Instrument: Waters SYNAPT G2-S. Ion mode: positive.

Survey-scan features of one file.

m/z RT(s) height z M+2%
291.138 507 1.9e2 - -
187.125 508 2.5e2 - -
448.254 508 2.2e2 - -
447.267 508 1.6e2 - -
194.115 508 2.3e2 - -
229.049 509 1.3e2 - -
361.178 509 2.0e2 - -
180.978 509 1.6e2 - -
199.181 509 1.8e2 - -
477.262 509 1.6e2 - -
492.279 509 1.9e2 - -
513.309 509 2.0e2 - -
279.093 512 2.1e2 - -
150.112 512 2.0e2 - -
129.103 512 1.6e2 - -
205.162 512 1.8e2 - -
301.284 513 2.8e2 - -
331.213 513 2.3e2 - -
139.125 513 1.6e2 - -
291.133 513 1.7e2 - -
149.023 514 1.3e2 - -
230.248 514 1.3e2 - -
157.974 514 2.7e2 - -
158.014 514 2.4e2 - -
171.113 514 2.0e2 - -
421.236 515 2.0e2 - -
240.233 515 1.6e2 - -
125.107 516 1.3e2 - -
240.230 516 1.6e2 - -
227.137 516 1.3e2 - -
447.265 516 1.7e2 - -
143.020 517 1.7e2 - -
463.246 517 1.8e2 - -
199.179 517 1.3e2 - -
301.283 517 2.3e2 - -
59.061 518 2.4e2 - -
448.257 518 1.3e2 - -
513.313 518 1.3e2 - -
477.261 519 1.5e2 - -
98.961 519 2.0e2 - -
274.176 519 1.3e2 - -
492.281 520 2.6e2 - -
171.149 520 2.8e2 - -
240.231 520 1.9e2 - -
187.126 520 1.6e2 - -
114.947 521 1.5e2 - -
291.139 521 2.7e2 - -
391.284 521 1.4e2 - -
139.122 522 2.9e2 - -
448.254 522 2.4e2 - -
449.249 522 1.3e2 - -
513.309 523 1.9e2 - -
229.050 523 1.3e2 - -
301.285 525 2.4e2 - -
125.107 525 1.4e2 - -
124.024 525 1.7e2 - -
446.262 525 1.6e2 - -
447.268 526 1.3e2 - -
448.252 526 2.6e2 - -
256.964 526 2.0e2 - -
240.233 526 2.0e2 - -
59.061 527 2.6e2 - -
150.112 527 1.7e2 - -
171.147 527 2.5e2 - -
786.226 527 1.9e2 - -
205.163 527 1.8e2 - -
473.260 529 2.1e2 - -
147.010 529 1.9e2 - -
59.060 529 1.4e2 - -
279.093 529 2.5e2 - -
171.112 529 2.3e2 - -
359.161 529 1.8e2 - -
447.266 529 1.7e2 - -
463.245 529 1.6e2 - -
199.180 530 1.3e2 - -
325.213 531 2.6e2 - -
388.178 531 2.4e2 - -
194.116 531 1.4e2 - -
492.280 532 2.6e2 - -
240.234 532 1.8e2 - -
477.259 532 1.5e2 - -
448.254 532 2.8e2 - -
149.025 532 1.3e2 - -
331.215 533 2.5e2 - -
150.113 533 2.1e2 - -
513.312 533 1.5e2 - -
153.139 533 1.4e2 - -
230.248 533 1.7e2 - -
155.974 533 2.6e2 - -
503.278 533 1.6e2 - -
256.964 534 2.5e2 - -
325.212 534 1.8e2 - -
173.985 535 1.7e2 - -
331.214 535 2.8e2 - -
175.626 535 1.4e2 - -
279.091 536 1.7e2 - -
187.126 536 2.1e2 - -
129.102 536 2.1e2 - -
125.107 536 1.4e2 - -
492.283 536 1.6e2 - -
301.284 538 2.4e2 - -
513.308 538 1.5e2 - -
180.978 539 1.4e2 - -
448.252 539 2.4e2 - -
171.111 540 2.3e2 - -
256.965 540 1.6e2 - -
159.970 540 1.4e2 - -
104.071 540 1.5e2 - -
157.974 541 2.6e2 - -
446.270 541 2.8e2 - -
153.137 541 1.3e2 - -
291.138 541 2.5e2 - -
194.117 541 1.6e2 - -
514.291 542 1.6e2 - -
125.107 542 1.4e2 - -
421.236 542 1.4e2 - -
492.275 543 1.6e2 - -
477.261 543 1.7e2 - -
229.050 543 1.7e2 - -
150.112 543 1.3e2 - -
492.283 543 2.0e2 - -
447.272 543 1.7e2 - -
291.136 544 2.5e2 - -
59.061 544 1.4e2 - -
139.123 544 2.7e2 - -
129.102 544 2.0e2 - -
291.137 545 2.9e2 - -
199.180 545 2.7e2 - -
331.213 545 2.8e2 - -
477.258 545 1.5e2 - -
154.978 546 1.6e2 - -
187.125 546 1.4e2 - -
291.139 546 2.1e2 - -
194.118 546 1.7e2 - -
229.050 546 1.5e2 - -
463.244 546 1.4e2 - -
274.179 547 1.5e2 - -
492.280 547 2.0e2 - -
279.095 547 2.8e2 - -
448.253 547 2.3e2 - -
175.625 547 1.9e2 - -
301.284 548 1.5e2 - -
503.276 548 1.6e2 - -
786.234 548 1.4e2 - -
150.112 549 1.8e2 - -
448.258 549 1.6e2 - -
331.713 549 1.9e2 - -
503.280 550 1.3e2 - -
477.260 550 1.3e2 - -
194.117 551 1.7e2 - -
342.720 551 1.5e2 - -
244.642 552 1.8e2 - -
139.123 554 2.8e2 - -
325.213 554 2.5e2 - -
98.962 554 1.5e2 - -
159.970 554 1.9e2 - -
171.149 555 2.4e2 - -
157.975 555 2.4e2 - -
473.264 555 1.6e2 - -
308.707 555 1.5e2 - -
149.024 555 1.6e2 - -
129.102 556 1.6e2 - -
124.025 556 1.3e2 - -
513.311 557 1.3e2 - -
492.282 557 1.9e2 - -
187.125 557 1.9e2 - -
229.050 557 1.3e2 - -
171.112 558 2.9e2 - -
170.128 558 2.9e2 - -
150.112 558 2.1e2 - -
448.256 559 2.4e2 - -
325.212 559 1.7e2 - -
159.970 559 1.5e2 - -
175.625 559 1.4e2 - -
139.123 559 2.0e2 - -
114.948 559 1.3e2 - -
256.962 560 1.6e2 - -
391.286 560 1.5e2 - -
447.271 561 1.7e2 - -
139.122 561 2.7e2 - -
473.264 562 1.9e2 - -
240.230 562 2.2e2 - -
59.061 562 1.6e2 - -
279.093 562 2.9e2 - -
274.179 562 1.3e2 - -
256.964 563 1.8e2 - -
325.213 563 1.4e2 - -
229.051 565 1.5e2 - -
331.212 565 2.5e2 - -
129.102 565 2.0e2 - -
171.112 566 2.4e2 - -
199.179 566 1.7e2 - -
301.284 566 1.4e2 - -
205.162 567 1.5e2 - -
274.180 567 2.3e2 - -
168.159 568 1.7e2 - -
230.247 568 1.5e2 - -
256.965 568 2.1e2 - -
447.272 568 1.6e2 - -
157.974 568 2.6e2 - -
240.232 568 1.9e2 - -
448.257 568 2.6e2 - -
513.307 568 1.7e2 - -
240.229 569 2.1e2 - -
124.024 569 2.0e2 - -
492.284 569 1.6e2 - -
125.107 570 2.2e2 - -
558.317 570 1.7e2 - -
325.212 570 1.6e2 - -
473.266 571 1.9e2 - -
129.101 571 3.0e2 - -
240.232 571 2.3e2 - -
149.022 572 2.1e2 - -
59.061 572 2.4e2 - -
139.123 572 2.3e2 - -
331.213 572 2.3e2 - -
446.272 573 2.0e2 - -
171.148 573 3.0e2 - -
473.262 573 2.8e2 - -
240.232 573 2.1e2 - -
171.112 574 1.7e2 - -
155.974 574 2.8e2 - -
199.180 574 2.0e2 - -
205.164 574 1.6e2 - -
279.094 574 2.0e2 - -
448.257 574 2.6e2 - -
301.285 574 2.2e2 - -
229.049 574 1.3e2 - -
331.216 574 2.5e2 - -
194.118 575 1.8e2 - -
448.247 575 1.5e2 - -
129.102 575 1.5e2 - -
147.010 575 1.6e2 - -
274.179 576 1.8e2 - -
279.092 576 1.8e2 - -
342.721 576 1.4e2 - -
256.965 576 3.0e2 - -
291.133 578 2.2e2 - -
279.098 579 1.3e2 - -
448.253 579 2.1e2 - -
104.993 579 1.3e2 - -
256.962 580 1.8e2 - -
343.292 580 1.5e2 - -
325.211 580 2.2e2 - -
489.260 580 2.3e2 - -
59.061 580 2.2e2 - -
786.228 580 1.5e2 - -
513.308 580 1.4e2 - -
102.969 581 1.4e2 - -
173.985 581 1.9e2 - -
473.261 581 1.8e2 - -
150.112 581 1.6e2 - -
447.269 582 1.4e2 - -
157.975 582 2.9e2 - -
279.092 582 1.7e2 - -
448.249 582 2.0e2 - -
331.213 583 2.7e2 - -
492.277 583 2.1e2 - -
240.232 583 2.1e2 - -
444.254 584 1.5e2 - -
154.978 585 1.5e2 - -
325.212 585 1.9e2 - -
473.268 585 1.5e2 - -
129.102 585 2.2e2 - -
205.163 585 1.6e2 - -
149.022 586 1.6e2 - -
301.286 586 1.9e2 - -
463.250 587 1.7e2 - -
388.178 587 1.7e2 - -
256.964 587 2.1e2 - -
361.178 587 1.4e2 - -
150.112 587 1.5e2 - -
139.122 588 2.4e2 - -
301.285 588 1.9e2 - -
149.023 588 1.6e2 - -
230.247 588 1.6e2 - -
192.159 588 1.4e2 - -
473.263 588 2.2e2 1 -
448.249 588 1.4e2 - -
513.310 588 1.3e2 - -
171.113 588 1.7e2 - -
175.626 589 1.8e2 - -
125.108 589 1.8e2 - -
279.093 589 1.7e2 - -
187.127 589 1.3e2 - -
291.135 590 2.2e2 - -
514.293 590 1.9e2 - -
325.211 590 2.2e2 - -
331.214 590 2.1e2 - -
199.179 590 1.5e2 - -
448.255 592 2.2e2 - -
477.259 592 1.5e2 - -
194.116 592 2.3e2 - -
463.247 593 1.7e2 - -
503.278 594 1.7e2 - -
147.011 594 1.7e2 - -
463.244 594 1.4e2 - -
448.249 594 2.2e2 - -
240.231 594 1.9e2 - -
786.226 595 1.5e2 - -
159.970 595 1.7e2 - -
158.013 596 2.4e2 - -
256.963 596 1.4e2 - -
240.232 596 1.6e2 - -
104.992 596 1.4e2 - -
448.253 597 2.5e2 1 -
175.625 597 1.5e2 - -
301.284 597 1.4e2 - -
129.102 597 1.6e2 - -
301.282 598 2.5e2 - -
325.212 599 1.7e2 - -
111.092 599 2.6e2 - -
492.275 600 1.3e2 - -
194.116 600 1.8e2 - -
139.123 600 2.3e2 - -
171.113 600 1.8e2 - -
558.315 600 1.3e2 - -
477.259 600 1.6e2 - -
180.978 601 1.4e2 - -
114.948 602 1.9e2 - -
415.210 602 2.0e2 - -
230.247 602 1.6e2 - -
513.307 603 1.4e2 - -
446.263 603 2.0e2 - -
256.964 603 2.4e2 - -
514.297 603 1.3e2 - -
291.140 606 2.3e2 - -
125.108 606 1.3e2 - -
448.254 606 2.6e2 - -
194.118 606 2.0e2 - -
171.149 606 2.8e2 - -
187.126 606 2.3e2 - -
421.235 606 1.4e2 - -
157.974 607 2.3e2 - -
175.984 607 1.5e2 - -
473.266 607 2.6e2 - -
463.248 607 1.5e2 - -
492.283 607 2.2e2 - -
477.260 608 1.5e2 - -
514.293 608 1.4e2 - -
150.113 608 2.3e2 - -
331.213 608 2.2e2 - -
331.716 608 2.0e2 - -
175.624 608 1.5e2 - -
171.148 609 2.7e2 - -
256.967 610 1.5e2 - -
159.970 610 1.4e2 - -
477.264 610 1.4e2 - -
240.232 610 2.3e2 - -
301.283 610 2.2e2 - -
59.061 611 1.6e2 - -
513.310 611 1.4e2 - -
129.102 611 2.2e2 - -
171.113 611 1.5e2 - -
139.123 611 2.4e2 - -
199.180 611 1.9e2 - -
175.626 613 1.6e2 - -
301.284 613 1.8e2 - -
150.113 614 1.4e2 - -
279.092 615 3.0e2 - -
256.966 615 1.5e2 - -
124.025 615 1.3e2 - -
139.123 616 2.9e2 - -
492.278 616 2.3e2 - -
187.125 616 1.9e2 - -
240.229 616 1.6e2 - -
175.625 616 1.6e2 - -
199.179 616 1.5e2 - -
59.060 617 1.8e2 - -
150.113 617 1.6e2 - -
159.970 619 1.5e2 - -
171.149 619 2.9e2 - -
234.004 619 1.6e2 - -
230.247 620 2.0e2 - -
308.708 620 1.3e2 - -
477.261 620 1.3e2 - -
194.116 620 1.7e2 - -
256.968 621 1.6e2 - -
513.310 621 1.4e2 - -
331.212 621 2.2e2 - -
193.132 621 1.4e2 - -
129.102 621 2.1e2 - -
447.272 621 1.5e2 - -
59.061 622 1.5e2 - -
205.162 622 2.1e2 - -
240.233 622 2.0e2 - -
159.970 623 1.5e2 - -
448.255 623 2.3e2 - -
534.249 623 1.3e2 - -
331.713 624 1.6e2 - -
514.298 624 1.4e2 - -
125.107 624 1.5e2 - -
157.974 624 2.4e2 - -
421.235 625 1.6e2 - -
473.260 625 1.4e2 - -
59.061 625 1.4e2 - -
463.245 625 1.4e2 - -
171.150 625 2.4e2 - -
503.283 625 1.3e2 - -
432.202 626 2.0e2 - -
